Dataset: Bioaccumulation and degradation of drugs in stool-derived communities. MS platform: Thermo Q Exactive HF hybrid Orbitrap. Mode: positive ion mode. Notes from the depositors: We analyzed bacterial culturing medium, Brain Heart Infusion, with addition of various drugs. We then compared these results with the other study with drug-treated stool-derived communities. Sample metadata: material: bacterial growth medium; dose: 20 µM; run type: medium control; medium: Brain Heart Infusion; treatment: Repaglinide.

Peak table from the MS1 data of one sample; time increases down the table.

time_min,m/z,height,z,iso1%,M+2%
0.34,285.8936,4.0e6,-,-,-
0.34,235.9131,3.2e6,-,-,-
0.34,233.9149,3.2e6,-,-,-
0.34,336.8028,3.1e6,-,-,-
0.34,464.7228,2.6e6,1,15,-
0.34,140.9618,2.4e6,-,-,-
0.34,113.1075,2.1e6,-,-,-
0.34,142.9591,1.8e6,-,-,-
0.34,111.9686,1.8e6,-,-,-
0.34,145.9793,1.7e6,-,-,-
0.34,184.1808,1.6e6,-,-,-
0.34,366.7981,1.5e6,-,-,-
0.34,116.1072,1.4e6,-,-,-
0.34,286.8915,1.3e6,-,-,-
0.34,130.0976,1.2e6,-,-,-
0.34,291.8846,1.0e6,-,-,-
0.34,95.9738,9.7e5,-,-,-
0.34,88.0761,9.5e5,-,-,-
0.34,72.0813,9.4e5,-,-,-
0.34,210.1966,8.6e5,-,-,-
0.34,130.9665,8.1e5,-,-,-
0.34,147.9775,6.8e5,-,-,-
0.34,462.7272,6.2e5,-,-,-
0.34,114.9644,6.1e5,-,-,-
0.34,314.8499,6.0e5,-,-,-
0.34,144.1384,5.7e5,-,-,-
0.34,163.9906,5.7e5,-,-,-
0.34,334.8075,5.6e5,-,-,-
0.34,115.1232,5.2e5,-,-,-
0.34,147.0126,4.7e5,-,-,-
0.34,146.9468,4.6e5,-,-,-
0.34,127.0979,4.5e5,-,-,-
0.34,368.7937,4.3e5,-,-,-
0.34,210.0584,4.3e5,-,-,-
0.34,96.9722,4.0e5,-,-,-
0.34,99.0109,3.8e5,-,-,-
0.34,71.9714,3.4e5,-,-,-
0.34,118.0653,3.1e6,-,-,-
0.34,330.9157,2.7e6,-,-,-
0.34,131.9744,1.9e6,-,-,-
0.34,223.9884,1.8e6,-,-,-
0.34,72.9376,1.5e6,-,-,-
0.34,364.7976,1.4e6,-,-,-
0.34,157.9739,1.2e6,-,-,-
0.34,307.8997,1.2e6,-,-,-
0.34,161.9697,1.0e6,-,-,-
0.34,128.9509,9.9e5,-,-,-
0.34,129.9587,8.8e5,-,-,-
0.34,357.8235,7.6e5,-,-,-
0.34,332.9110,7.4e5,-,-,-
0.34,116.9721,6.7e5,-,-,-
0.34,377.8292,6.3e5,-,-,-
0.34,318.8867,5.5e5,-,-,-
0.34,212.0741,5.4e5,-,-,-
0.34,136.0618,4.5e5,-,-,-
0.34,197.0008,4.4e5,-,-,-
0.34,96.9616,4.4e5,-,-,-
0.34,98.9618,3.8e5,-,-,-
0.34,149.0597,3.8e5,-,-,-
0.34,114.9565,3.7e5,-,-,-
0.34,112.9562,3.7e5,-,-,-
0.34,152.9950,3.5e5,-,-,-
0.34,160.9695,3.3e5,-,-,-
0.35,140.9958,2.4e6,-,-,-
0.35,125.0711,1.9e6,-,-,-
0.35,166.0976,1.7e6,-,-,-
0.35,180.1595,1.7e6,-,-,-
0.35,110.5220,1.2e6,-,-,-
0.35,107.0706,1.2e6,-,-,-
0.35,142.9912,9.9e5,-,-,-
0.35,125.9724,4.9e5,-,-,-
0.35,160.9645,3.8e5,-,-,-
0.35,506.7511,3.5e5,-,-,-
0.35,70.0656,3.5e5,-,-,-
0.35,143.9809,3.4e5,-,-,-
0.35,403.8287,3.3e5,-,-,-
0.36,419.3156,1.6e6,1,31,-
0.36,692.3454,1.6e6,1,49,67
0.36,663.4540,1.1e6,1,48,-
0.36,536.1655,1.1e6,-,-,-
0.36,171.1492,9.8e5,-,-,-
0.36,433.8196,8.7e5,-,-,-
0.36,708.5115,5.4e5,-,-,-
0.36,302.9163,4.1e5,-,-,-
0.36,202.1227,4.1e5,-,-,-
0.36,100.1123,4.0e5,-,-,-
0.36,177.9798,3.9e5,-,-,-
0.36,120.0257,3.8e5,-,-,-
0.36,464.3736,3.1e5,-,-,-
0.36,680.4806,1.5e6,1,54,-
0.36,119.0857,1.4e6,-,-,-
0.36,279.1592,1.4e6,1,17,-
0.36,391.2843,8.6e5,-,-,-
0.36,327.0082,8.5e5,-,-,-
0.36,137.0000,6.8e5,-,-,-
0.36,158.1540,5.8e5,-,-,-
0.36,207.1240,5.1e5,-,-,-
0.36,654.3317,4.2e5,-,-,-
0.36,65.4877,3.3e5,-,-,-
0.36,199.0005,3.2e5,-,-,-
0.37,313.1435,2.0e6,-,-,-
0.37,488.1939,1.6e6,-,-,-
0.37,88.1125,1.6e6,-,-,-
0.37,87.0443,8.3e5,-,-,-
0.37,96.3100,8.1e5,-,-,-
0.37,490.1920,7.3e5,-,-,-
0.37,403.2328,6.8e5,-,-,-
0.37,475.3109,6.0e5,-,-,-
0.37,402.2852,5.7e5,-,-,-
0.37,400.8454,5.3e5,-,-,-
0.38,605.3918,4.0e6,1,38,-
0.38,477.3649,3.1e6,1,28,-
0.38,205.1435,2.4e6,-,-,-
0.38,614.4635,2.1e6,-,-,-
0.38,60.0449,2.0e6,-,-,-
0.38,207.1379,2.0e6,-,-,-
0.38,358.2012,1.6e6,-,-,-
0.38,460.3101,1.3e6,-,-,-
0.38,222.1698,1.1e6,-,-,-
0.38,325.2010,1.0e6,-,-,-
0.38,185.9888,9.7e5,-,-,-
0.38,374.2537,9.4e5,-,-,-
0.38,201.9911,9.1e5,-,-,-
0.38,585.4005,8.0e5,-,-,-
0.38,91.0546,7.1e5,-,-,-
0.38,403.2914,7.0e5,-,-,-
0.38,346.2223,5.2e5,-,-,-
0.38,293.1748,5.2e5,-,-,-
0.38,99.0556,3.1e5,-,-,-
0.38,177.1121,3.5e6,-,-,-
0.38,338.3416,2.3e6,1,19,-
0.38,228.1958,2.3e6,-,-,-
0.38,367.2302,2.0e6,-,-,-
0.38,226.1801,2.0e6,-,-,-
0.38,586.4320,1.5e6,-,-,-
0.38,602.4276,9.4e5,-,-,-
0.38,135.0805,7.7e5,-,-,-
0.38,433.3023,7.6e5,-,-,-
0.38,209.1535,7.0e5,-,-,-
0.38,228.0074,5.2e5,-,-,-
0.38,384.3474,4.1e5,-,-,-
0.38,218.1541,3.8e5,-,-,-
0.39,239.1277,3.8e6,-,-,-
0.39,559.1654,2.7e6,-,-,-
0.39,163.0754,2.5e6,-,-,-
0.39,179.1542,2.2e6,-,-,-
0.39,130.0499,1.6e6,-,-,-
0.39,248.1475,1.5e6,2,35,-
0.39,213.1386,1.5e6,-,-,-
0.39,380.3365,1.4e6,-,-,-
0.39,217.1070,9.1e5,-,-,-
0.39,188.1281,7.8e5,-,-,-
0.39,191.1642,3.8e5,-,-,-
0.40,459.2401,4.4e6,1,34,-
0.40,211.0865,3.2e6,-,-,-
0.40,172.9563,3.2e6,-,-,-
0.40,600.1911,2.6e6,-,-,-
0.40,359.3156,2.2e6,-,-,-
0.40,500.2676,1.2e6,-,-,-
0.40,250.1646,1.1e6,-,-,-
0.40,175.1190,6.5e5,-,-,-
0.40,178.1226,5.2e5,-,-,-
0.40,113.5702,4.2e6,-,-,-
0.40,553.1989,4.2e6,-,-,-
0.40,331.2841,4.0e6,1,25,-
0.40,230.1900,3.9e6,1,18,-
0.40,531.1331,3.1e6,1,30,-
0.40,234.1320,2.6e6,-,-,-
0.40,369.2460,2.6e6,-,-,-
0.40,162.1277,2.4e6,-,-,-
0.40,472.2349,1.6e6,-,-,-
0.40,348.3111,1.5e6,-,-,-
0.40,313.2736,1.3e6,-,-,-
0.40,174.9533,1.1e6,-,-,-
0.40,391.2912,1.1e6,-,-,-
0.40,135.0917,1.0e6,-,-,-
0.40,468.3894,9.7e5,-,-,-
0.40,188.0005,9.6e5,-,-,-
0.40,64.0163,8.1e5,-,-,-
0.40,639.2701,6.9e5,-,-,-
0.40,106.0654,5.9e5,-,-,-
0.41,475.2569,3.6e6,-,-,-
0.41,401.2402,2.9e6,-,-,-
0.41,355.2844,2.6e6,-,-,-
0.41,572.1600,2.5e6,1,25,-
0.41,467.2908,2.5e6,1,32,-
0.41,426.2309,2.2e6,-,-,-
0.41,373.2952,1.7e6,-,-,-
0.41,376.3422,1.4e6,-,-,-
0.41,113.8185,7.3e5,-,-,-
0.41,184.9893,6.2e5,-,-,-
0.41,139.9987,5.8e5,-,-,-
0.41,262.0745,4.1e5,-,-,-
0.42,327.2528,3.3e6,-,-,-
0.42,311.1853,3.3e6,-,-,-
0.42,345.2633,2.7e6,-,-,-
0.42,110.5219,2.0e6,-,-,-
0.42,119.0857,1.4e6,-,-,-
0.42,439.2592,3.2e6,-,-,-
0.42,138.0914,2.7e6,-,-,-
0.42,73.0653,2.5e6,-,-,-
0.42,133.0649,1.9e6,-,-,-
0.42,184.1332,1.8e6,-,-,-
0.42,251.1853,1.8e6,-,-,-
0.42,450.3787,1.8e6,-,-,-
0.42,218.1177,1.6e6,-,-,-
0.42,230.1175,1.5e6,-,-,-
0.42,267.1704,1.4e6,-,-,-
0.42,229.1335,1.4e6,-,-,-
0.42,169.9773,1.3e6,-,-,-
0.42,232.0967,1.2e6,-,-,-
0.42,146.0601,1.2e6,-,-,-
0.42,116.1072,9.8e5,-,-,-
0.42,174.0913,9.1e5,-,-,-
0.42,315.1914,8.9e5,-,-,-
0.42,236.1281,8.6e5,-,-,-
0.42,164.1070,8.2e5,-,-,-
0.42,405.3207,8.1e5,-,-,-
0.42,242.1385,8.1e5,-,-,-
0.42,185.0920,5.8e5,-,-,-
0.42,117.0912,5.7e5,-,-,-
0.42,181.9928,5.5e5,-,-,-
0.42,314.1468,5.4e5,-,-,-
0.42,183.0321,5.1e5,-,-,-
0.42,170.9851,4.5e5,-,-,-
0.43,430.2008,4.4e6,-,-,-
0.43,200.9958,4.2e6,-,-,-
0.43,181.1335,4.0e6,-,-,-
0.43,231.1123,3.9e6,1,20,-
0.43,213.1597,3.9e6,-,-,-
0.43,207.1856,3.6e6,-,-,-
0.43,88.1125,3.6e6,-,-,-
0.43,422.3476,3.1e6,-,-,-
0.43,210.1125,3.0e6,-,-,-
0.43,326.9202,2.8e6,-,-,-
0.43,224.0116,2.8e6,-,-,-
0.43,393.1219,2.7e6,-,-,-
0.43,356.2542,2.6e6,-,-,-
0.43,256.1591,2.6e6,-,-,-
0.43,181.9883,2.6e6,-,-,-
0.43,116.1436,2.6e6,-,-,-
0.43,244.1908,2.6e6,-,-,-
0.43,111.0204,2.5e6,-,-,-
0.43,359.8187,2.5e6,-,-,-
0.43,207.1128,2.4e6,-,-,-
0.43,193.1337,2.3e6,-,-,-
0.43,261.1597,2.3e6,-,-,-
0.43,354.1113,2.2e6,-,-,-
0.43,368.1267,2.2e6,-,-,-
0.43,433.8192,2.2e6,-,-,-
0.43,285.8934,2.0e6,-,-,-
0.43,170.1176,2.0e6,-,-,-
0.43,95.0607,1.9e6,-,-,-
0.43,342.1812,1.9e6,-,-,-
0.43,274.2742,1.9e6,-,-,-
0.43,139.9633,1.9e6,-,-,-
0.43,102.0552,1.8e6,-,-,-
0.43,138.0550,1.8e6,-,-,-
0.43,179.1179,1.7e6,-,-,-
0.43,354.2386,1.7e6,-,-,-
0.43,253.1547,1.6e6,-,-,-
0.43,112.0182,1.6e6,-,-,-
0.43,120.0446,1.6e6,-,-,-
0.43,219.1128,1.5e6,-,-,-
0.43,222.1852,1.5e6,-,-,-
0.43,317.2072,1.5e6,-,-,-
0.43,195.1493,1.5e6,-,-,-
0.43,102.0916,1.5e6,-,-,-
0.43,196.1332,1.4e6,-,-,-
0.43,301.2121,1.4e6,-,-,-
0.43,209.1286,1.4e6,-,-,-
0.43,166.0975,1.3e6,-,-,-
0.43,241.0969,1.3e6,-,-,-
0.43,168.1020,1.3e6,-,-,-
0.43,202.1438,1.2e6,-,-,-
0.43,311.0690,1.2e6,-,-,-
0.43,194.1175,1.2e6,-,-,-
0.43,196.0969,1.2e6,-,-,-
0.43,130.1591,1.2e6,-,-,-
0.43,182.1176,1.2e6,-,-,-
0.43,301.1759,1.1e6,-,-,-
0.43,327.9185,1.1e6,-,-,-
0.43,332.9112,1.1e6,-,-,-
0.43,350.1004,1.1e6,-,-,-
0.43,166.1227,1.1e6,-,-,-
0.43,247.1440,1.1e6,-,-,-
0.43,505.7491,1.1e6,-,-,-
0.43,140.0707,1.1e6,-,-,-
0.43,173.0921,1.1e6,-,-,-
0.43,226.0120,1.0e6,-,-,-
0.43,201.1021,9.8e5,-,-,-
0.43,303.9041,9.5e5,-,-,-
0.43,219.1744,9.4e5,-,-,-
0.43,246.8627,9.1e5,-,-,-
0.43,208.0969,9.0e5,-,-,-
0.43,97.0651,8.8e5,-,-,-
0.43,271.2016,8.8e5,-,-,-
0.43,191.1179,8.7e5,-,-,-
0.43,120.0810,8.6e5,-,-,-
0.43,212.1413,8.2e5,-,-,-
0.43,148.0604,7.9e5,-,-,-
0.43,283.1652,7.7e5,-,-,-
0.43,248.1397,7.6e5,-,-,-
0.43,384.2127,7.5e5,-,-,-
0.43,177.1022,7.4e5,-,-,-
0.43,183.1016,7.3e5,-,-,-
0.43,83.0608,7.0e5,-,-,-
0.43,361.0848,6.5e5,-,-,-
0.43,107.5176,6.5e5,-,-,-
0.43,250.1550,6.0e5,-,-,-
0.43,340.2233,6.0e5,-,-,-
0.43,185.9833,5.8e5,-,-,-
0.43,208.1332,5.8e5,-,-,-
0.43,233.1286,5.7e5,-,-,-
0.43,172.1332,5.6e5,-,-,-
0.43,331.2229,5.4e5,-,-,-
0.43,206.0812,4.7e5,-,-,-
0.43,94.0655,3.9e5,-,-,-
0.43,386.0798,2.7e6,-,-,-
0.43,178.0862,1.8e6,-,-,-
0.43,136.0758,1.0e6,-,-,-
0.43,65.0061,7.8e5,-,-,-
0.43,183.1491,7.5e5,-,-,-
0.43,88.0761,7.1e5,-,-,-
0.43,175.0866,5.7e5,-,-,-
0.43,109.5217,5.3e5,-,-,-
0.43,252.1707,5.3e5,-,-,-
0.43,343.0583,4.7e5,-,-,-
0.43,107.0330,4.5e5,-,-,-
0.44,183.1129,3.4e6,1,10,-
0.44,158.0812,1.5e6,-,-,-
0.44,146.0812,8.0e5,-,-,-
0.44,186.1125,7.8e5,-,-,-
0.44,61.2815,7.7e5,-,-,-
0.44,91.0216,5.1e5,-,-,-
0.44,126.0551,4.6e5,-,-,-
0.44,326.0468,4.5e5,-,-,-
0.44,246.1257,4.2e5,-,-,-
0.45,329.0253,4.4e6,1,15,-
0.45,370.0520,1.7e6,1,18,-
0.45,130.0864,8.9e5,-,-,-
0.45,311.1964,8.4e5,-,-,-
0.45,160.0757,8.0e5,-,-,-
0.45,107.0528,7.1e5,-,-,-
0.45,358.1761,5.5e5,-,-,-
0.45,127.0868,4.9e5,-,-,-
0.45,306.1214,4.9e5,-,-,-
0.45,130.0654,4.0e5,-,-,-
0.45,119.0606,4.0e5,-,-,-
0.45,174.0761,3.7e5,-,-,-
0.45,187.1077,3.7e5,-,-,-
0.45,122.0966,3.7e6,-,-,-
0.45,108.0810,2.3e6,-,-,-
0.45,133.0761,1.4e6,-,-,-
0.45,192.1132,1.1e6,-,-,-
0.45,199.1886,1.0e6,-,-,-
0.45,379.1063,8.4e5,-,-,-
0.45,334.1550,3.3e5,-,-,-
0.45,515.9818,3.1e5,-,-,-
0.46,220.1445,2.7e6,1,11,-
0.46,151.0867,1.9e6,-,-,-
0.46,124.0759,1.6e6,-,-,-
0.46,188.0741,1.3e6,-,-,-
0.46,300.1708,8.0e5,-,-,-
0.46,268.0507,5.1e5,-,-,-
0.46,410.1710,3.4e5,-,-,-
0.46,182.1289,3.2e5,-,-,-
0.47,128.0708,2.3e6,-,-,-
0.47,385.9258,1.4e6,1,15,-
0.47,140.1070,9.5e5,-,-,-
0.47,286.1552,6.1e5,-,-,-
0.47,360.0231,4.2e5,-,-,-
0.47,325.1251,3.4e5,-,-,-
0.47,162.0663,4.3e6,1,11,-
0.47,233.1034,1.4e6,-,-,-
0.47,192.1019,9.1e5,-,-,-
0.47,198.1242,6.3e5,-,-,-
0.47,212.1005,5.6e5,-,-,-
0.47,427.0625,5.4e5,-,-,-
0.47,318.8868,5.0e5,-,-,-
0.47,147.9837,3.5e5,-,-,-
0.47,379.9629,3.1e5,-,-,-
0.48,281.0220,2.8e6,1,10,17
0.48,239.9954,2.3e6,-,-,-
0.48,255.0765,2.3e6,-,-,-
0.48,61.0402,1.5e6,-,-,-
0.48,201.1234,6.6e5,-,-,-
0.48,680.4801,4.2e5,-,-,-
0.48,338.3418,4.1e5,-,-,-
0.48,218.1540,3.7e5,-,-,-
0.48,241.9958,3.1e5,-,-,-
0.48,123.0555,3.1e5,-,-,-
0.49,194.1540,1.5e6,-,-,-
0.49,327.1913,1.1e6,-,-,-
0.49,315.1915,1.1e6,-,-,-
0.49,228.1231,9.7e5,-,-,-
0.49,230.1751,7.6e5,-,-,-
0.49,276.1232,4.8e5,-,-,-
0.49,239.0115,4.8e5,-,-,-
0.49,301.1759,1.6e6,-,-,-
